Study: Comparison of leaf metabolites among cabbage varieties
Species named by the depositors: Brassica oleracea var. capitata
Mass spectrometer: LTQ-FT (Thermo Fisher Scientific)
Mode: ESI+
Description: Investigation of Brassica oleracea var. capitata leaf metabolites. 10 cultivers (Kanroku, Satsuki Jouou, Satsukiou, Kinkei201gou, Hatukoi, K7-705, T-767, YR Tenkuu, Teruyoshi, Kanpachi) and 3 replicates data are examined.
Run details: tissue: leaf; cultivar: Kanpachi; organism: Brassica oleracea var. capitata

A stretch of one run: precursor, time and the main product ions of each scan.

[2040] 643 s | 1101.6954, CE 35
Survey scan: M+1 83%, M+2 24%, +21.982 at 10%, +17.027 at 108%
1083.619 26
1043.381 16
988.458 6
892.264 5
665.235 100
647.327 28
632.298 4
607.327 10
486.400 5
485.332 18

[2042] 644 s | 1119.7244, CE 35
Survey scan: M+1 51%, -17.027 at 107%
967.748 34
888.393 69
780.230 89
602.311 100

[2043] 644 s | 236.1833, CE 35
218.934 14
218.125 46
213.098 8
195.138 7
194.144 7
186.217 10
180.026 41
179.074 29
172.146 100
168.048 5
166.199 79
162.086 4

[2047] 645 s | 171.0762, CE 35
154.180 5
153.067 64
138.992 4
135.171 5
130.162 8
89.120 100

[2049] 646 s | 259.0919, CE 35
130.079 100

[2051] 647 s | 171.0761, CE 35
153.082 67
143.001 4
139.140 6
135.177 5
130.047 7
89.111 100

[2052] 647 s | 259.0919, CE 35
130.083 100

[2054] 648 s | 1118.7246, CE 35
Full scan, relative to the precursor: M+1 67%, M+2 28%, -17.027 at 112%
907.396 100

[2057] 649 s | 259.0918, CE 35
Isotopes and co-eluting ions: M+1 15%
130.106 100

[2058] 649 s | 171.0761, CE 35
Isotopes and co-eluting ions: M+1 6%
154.151 5
153.033 80
130.046 7
89.089 100
72.083 14

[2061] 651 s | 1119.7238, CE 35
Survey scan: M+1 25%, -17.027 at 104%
832.317 26
639.191 100

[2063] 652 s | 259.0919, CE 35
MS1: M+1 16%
130.096 100

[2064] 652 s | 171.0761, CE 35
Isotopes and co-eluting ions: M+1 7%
153.147 100
143.099 4
139.064 9
135.153 7
130.130 9
125.160 5

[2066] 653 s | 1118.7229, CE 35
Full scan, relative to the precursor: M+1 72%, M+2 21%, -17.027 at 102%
1020.592 100

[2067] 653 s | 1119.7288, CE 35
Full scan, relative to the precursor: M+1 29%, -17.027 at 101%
1092.390 22
1008.920 100

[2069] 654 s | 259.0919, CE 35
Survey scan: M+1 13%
130.081 100

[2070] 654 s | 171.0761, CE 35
154.100 7
153.061 100
143.179 5
139.104 7
135.107 9
130.090 11
72.093 20

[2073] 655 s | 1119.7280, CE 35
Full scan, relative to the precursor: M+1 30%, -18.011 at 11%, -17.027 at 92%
502.781 100

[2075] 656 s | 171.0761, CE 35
154.150 9
153.108 100
150.098 13
143.146 5
139.109 13
130.090 13
109.103 5

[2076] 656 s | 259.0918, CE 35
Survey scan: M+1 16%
130.174 100

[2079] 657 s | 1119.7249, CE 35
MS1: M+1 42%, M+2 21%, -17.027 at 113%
982.887 68
924.409 65
798.623 78
796.014 100

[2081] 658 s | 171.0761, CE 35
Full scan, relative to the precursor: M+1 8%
154.000 7
153.089 100
143.076 8
139.139 11
130.147 15
125.136 9
73.084 4

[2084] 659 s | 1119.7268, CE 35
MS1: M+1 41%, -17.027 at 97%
1008.796 100
621.137 58

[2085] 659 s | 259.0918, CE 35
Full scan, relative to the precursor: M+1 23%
130.057 100

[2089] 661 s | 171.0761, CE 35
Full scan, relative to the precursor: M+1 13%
154.088 9
153.063 100
143.113 6
139.089 11
130.142 16
111.145 9

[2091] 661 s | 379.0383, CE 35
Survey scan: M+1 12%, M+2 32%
310.966 100
309.965 35

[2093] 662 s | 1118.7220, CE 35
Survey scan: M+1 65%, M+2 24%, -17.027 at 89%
988.040 100

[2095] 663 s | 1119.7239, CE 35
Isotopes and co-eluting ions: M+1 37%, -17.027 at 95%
1087.042 68
1077.489 100
1074.068 11
1061.371 20
746.300 21
686.722 41
556.345 21
489.474 65

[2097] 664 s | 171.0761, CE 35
154.142 7
153.154 31
139.129 6
135.165 6
130.085 7
89.075 100

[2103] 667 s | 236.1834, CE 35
87.107 100

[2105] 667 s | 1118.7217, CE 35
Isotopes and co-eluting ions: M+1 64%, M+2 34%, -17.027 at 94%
1061.678 80
823.429 100

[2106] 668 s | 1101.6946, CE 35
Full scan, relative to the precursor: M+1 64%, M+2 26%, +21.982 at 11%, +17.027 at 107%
1083.651 24
1043.485 18
970.405 6
892.294 5
891.442 8
665.342 100
647.352 20
607.303 8
486.182 7
485.259 17
339.202 5

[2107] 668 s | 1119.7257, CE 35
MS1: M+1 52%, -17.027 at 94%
1087.261 100
875.123 56
463.820 25

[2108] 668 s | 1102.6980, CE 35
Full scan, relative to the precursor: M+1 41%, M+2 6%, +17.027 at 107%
1084.602 30
1083.506 17
1044.479 15
1043.414 10
989.364 6
971.555 5
892.437 9
891.513 5
666.260 57
665.210 100
648.343 16
647.265 25
608.466 6
607.276 10
514.237 4
504.379 6
486.211 17
485.229 30
339.183 7

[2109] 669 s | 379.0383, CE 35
310.939 100
309.981 33

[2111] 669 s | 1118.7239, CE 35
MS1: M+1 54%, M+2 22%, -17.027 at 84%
1069.109 100
565.297 22

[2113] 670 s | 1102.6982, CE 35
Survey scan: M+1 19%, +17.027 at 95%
1084.583 32
1083.618 20
1044.385 16
1043.504 13
971.538 4
893.589 4
892.475 16
891.441 10
666.382 69
665.321 100
664.675 4
648.304 18
647.408 32
608.200 7
607.161 8
598.306 6
514.330 7
504.308 6
487.165 4
486.275 21
485.330 22
339.197 6

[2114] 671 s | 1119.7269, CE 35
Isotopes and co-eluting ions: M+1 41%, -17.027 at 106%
562.351 100

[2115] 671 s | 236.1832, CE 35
221.257 17
218.217 8
196.144 5
195.071 17
192.089 10
180.111 26
173.176 10
166.142 100
159.170 27
151.049 7

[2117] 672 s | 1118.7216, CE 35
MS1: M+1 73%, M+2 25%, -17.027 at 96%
857.640 100

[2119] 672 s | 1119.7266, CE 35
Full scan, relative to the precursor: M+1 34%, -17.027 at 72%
1086.497 100
974.629 18

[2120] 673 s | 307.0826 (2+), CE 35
538.158 15
485.173 5
484.122 59
409.095 14
381.036 8
356.233 8
355.111 100
299.216 11
298.587 80
275.704 62
269.679 37
242.684 29
131.129 4
130.083 94

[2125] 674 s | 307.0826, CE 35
299.206 12
269.704 39
242.759 40
231.075 5
130.089 100

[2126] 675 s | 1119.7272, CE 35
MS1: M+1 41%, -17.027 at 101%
1076.347 27
920.603 85
894.728 100

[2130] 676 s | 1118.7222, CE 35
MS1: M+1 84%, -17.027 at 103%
1117.909 100

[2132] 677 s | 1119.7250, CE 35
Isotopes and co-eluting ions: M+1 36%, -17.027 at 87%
1059.531 96
1009.488 23
988.504 100
648.300 31

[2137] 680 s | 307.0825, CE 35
298.680 98
270.303 4
130.158 100

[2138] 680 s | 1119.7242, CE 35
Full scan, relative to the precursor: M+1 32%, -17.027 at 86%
682.435 100

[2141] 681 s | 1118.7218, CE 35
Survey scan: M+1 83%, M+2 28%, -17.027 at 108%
663.151 100

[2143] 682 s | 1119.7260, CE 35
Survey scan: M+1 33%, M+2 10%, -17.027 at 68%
913.719 37
892.421 57
702.085 100

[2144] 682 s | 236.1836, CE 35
166.204 6
87.105 100

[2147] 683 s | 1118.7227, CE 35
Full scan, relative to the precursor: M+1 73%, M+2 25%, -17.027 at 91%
851.608 100

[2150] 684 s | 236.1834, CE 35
166.170 4
87.104 56
86.108 100

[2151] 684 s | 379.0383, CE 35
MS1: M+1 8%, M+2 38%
310.948 100
309.986 31

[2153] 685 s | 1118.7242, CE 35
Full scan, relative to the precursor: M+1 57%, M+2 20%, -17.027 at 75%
485.584 100

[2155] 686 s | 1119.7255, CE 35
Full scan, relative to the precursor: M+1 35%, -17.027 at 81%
1059.798 100

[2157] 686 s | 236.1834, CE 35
87.124 57
86.123 100

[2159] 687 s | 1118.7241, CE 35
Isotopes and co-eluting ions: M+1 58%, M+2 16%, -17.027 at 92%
501.416 100

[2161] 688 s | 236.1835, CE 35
220.143 9
219.195 12
218.088 21
207.974 6
205.912 5
201.184 4
195.241 6
191.871 12
190.989 5
180.215 18
179.110 13
166.121 100
164.098 7
151.108 10

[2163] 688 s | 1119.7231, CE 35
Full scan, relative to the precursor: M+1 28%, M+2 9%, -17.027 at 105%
1009.849 100

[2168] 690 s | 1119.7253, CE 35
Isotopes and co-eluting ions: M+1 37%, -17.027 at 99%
788.484 24
651.644 100
564.024 23

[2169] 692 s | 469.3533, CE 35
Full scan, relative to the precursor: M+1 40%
451.979 9
450.971 100
427.867 8
425.233 11
422.792 14
408.703 19
397.819 12
377.020 50
370.976 7
363.376 18
359.101 24
348.956 36
340.245 35
338.203 20
335.863 32
332.921 13
325.230 27
322.109 4
321.139 7
314.832 17
287.949 31
149.171 8

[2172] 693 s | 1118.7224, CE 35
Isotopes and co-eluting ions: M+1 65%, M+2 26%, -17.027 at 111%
944.047 100
